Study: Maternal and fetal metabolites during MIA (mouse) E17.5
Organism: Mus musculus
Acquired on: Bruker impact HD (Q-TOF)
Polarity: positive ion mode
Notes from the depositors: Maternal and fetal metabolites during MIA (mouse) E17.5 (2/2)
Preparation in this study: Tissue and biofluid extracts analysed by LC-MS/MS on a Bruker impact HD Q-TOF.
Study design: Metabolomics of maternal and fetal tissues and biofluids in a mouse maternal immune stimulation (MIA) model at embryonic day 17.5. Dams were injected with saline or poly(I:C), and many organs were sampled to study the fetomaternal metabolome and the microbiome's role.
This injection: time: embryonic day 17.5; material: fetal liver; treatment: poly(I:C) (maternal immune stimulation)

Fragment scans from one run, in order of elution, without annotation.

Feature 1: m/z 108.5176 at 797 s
106.016;17
98.014;100
97.009;20
93.995;14
88.006;19

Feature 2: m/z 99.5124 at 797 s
98.011;15
97.010;100
93.005;6
88.005;8
78.999;6

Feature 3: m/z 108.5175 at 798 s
107.004;21
106.014;20
101.005;19
100.040;42
98.014;100
97.010;41
96.014;19
95.029;21
95.004;10
88.104;8
87.006;45
78.999;48

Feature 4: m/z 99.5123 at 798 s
97.010;100
96.968;5
92.946;8
89.001;21
88.060;5
88.007;34
83.997;4

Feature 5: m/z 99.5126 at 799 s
98.008;18
97.009;100
91.007;5
88.004;19
74.938;7

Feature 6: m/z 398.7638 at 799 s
398.764;56
357.232;19
355.222;15
339.220;30
338.209;18
337.206;100
332.227;8
331.217;35
321.217;5
320.202;7
319.198;11
313.207;12
184.072;5
163.019;10
124.998;6
86.096;9

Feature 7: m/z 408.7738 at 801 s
396.270;16
395.768;49
387.279;8
386.777;14
357.198;19
355.193;11
354.203;11
349.229;9
340.195;10
340.162;14
339.226;10
339.168;29
338.172;19
337.198;22
337.173;51
335.169;20
334.172;15
331.218;100
313.211;18
295.195;12
264.270;12
239.236;11
211.024;12
207.026;8
203.013;10
199.023;12
189.009;9
185.012;10
184.075;20
181.031;16
166.064;15
163.021;21
140.988;9
124.999;16
104.104;8
86.095;17

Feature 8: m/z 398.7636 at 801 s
398.765;42
357.229;18
356.220;5
355.218;20
341.198;5
339.221;36
338.210;16
337.206;100
331.216;30
319.198;20
313.208;13
184.073;8
163.016;12
124.999;14
86.096;15

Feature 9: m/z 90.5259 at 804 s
88.022;100
88.004;28
87.006;69
79.017;15

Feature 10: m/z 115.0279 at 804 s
108.951;13
106.025;20
92.947;12
90.999;19
90.948;100
88.952;11
74.937;20

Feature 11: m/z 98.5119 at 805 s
97.009;40
96.009;100
95.890;12
89.004;16
88.020;12
87.004;96

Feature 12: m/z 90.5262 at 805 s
88.023;100
87.051;5
87.005;84
79.015;12

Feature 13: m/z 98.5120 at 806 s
96.009;100
90.958;11
90.943;11
88.952;6
88.006;11
87.004;58
78.005;12

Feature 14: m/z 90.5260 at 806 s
89.000;13
88.023;45
88.006;26
87.095;13
87.002;100
86.026;9
79.017;37

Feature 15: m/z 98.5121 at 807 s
96.079;5
96.010;100
90.945;5
89.003;6
88.023;8
88.002;5
87.005;88
86.007;11

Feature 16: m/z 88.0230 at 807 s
86.007;100
85.983;53
77.993;57

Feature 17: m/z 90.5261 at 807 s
88.024;45
87.003;100
79.020;29
77.998;4

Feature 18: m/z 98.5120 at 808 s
97.007;8
96.010;100
95.014;8
90.948;12
88.025;6
87.004;61
86.911;4
86.006;7
77.916;4

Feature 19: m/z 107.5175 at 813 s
105.035;13
104.950;6
102.024;23
100.988;10
98.006;5
96.007;12
95.011;28
93.020;100
87.003;28
86.101;9
86.007;11
85.886;15
79.020;11

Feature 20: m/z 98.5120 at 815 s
96.010;77
90.948;6
88.005;8
87.004;100
77.999;6

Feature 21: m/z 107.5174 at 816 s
98.953;10
98.023;13
97.988;11
96.011;31
95.013;21
93.020;100
88.954;12
87.006;58
86.006;60
84.012;17

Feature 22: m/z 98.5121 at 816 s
97.008;8
96.009;89
90.947;5
88.003;6
87.004;100
86.006;10

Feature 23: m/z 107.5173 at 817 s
105.030;88
98.015;33
96.010;40
95.013;100
94.022;23
93.020;100
89.017;23
87.005;66
86.007;96
84.015;49

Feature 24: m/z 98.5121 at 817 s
96.010;100
87.004;70

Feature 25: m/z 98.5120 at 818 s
96.009;100
95.016;4
90.946;4
87.004;77
77.999;5

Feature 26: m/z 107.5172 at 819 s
105.032;49
103.954;19
102.025;18
98.884;25
93.022;100
87.005;17
86.006;75
85.942;18
82.969;15

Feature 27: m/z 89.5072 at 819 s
87.004;100

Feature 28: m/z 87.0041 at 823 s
84.013;100
83.998;98
82.975;76

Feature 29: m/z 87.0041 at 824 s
87.005;100
84.014;47

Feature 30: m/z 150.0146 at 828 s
150.016;100
147.014;14
144.983;25
142.952;14
140.950;21
133.922;11
132.000;15
131.928;12
131.000;12
129.022;12
128.018;15
128.002;9
126.982;20
122.011;12
117.011;17
114.092;25
113.963;14
107.087;12
97.967;9
88.077;18
88.045;15
84.940;19
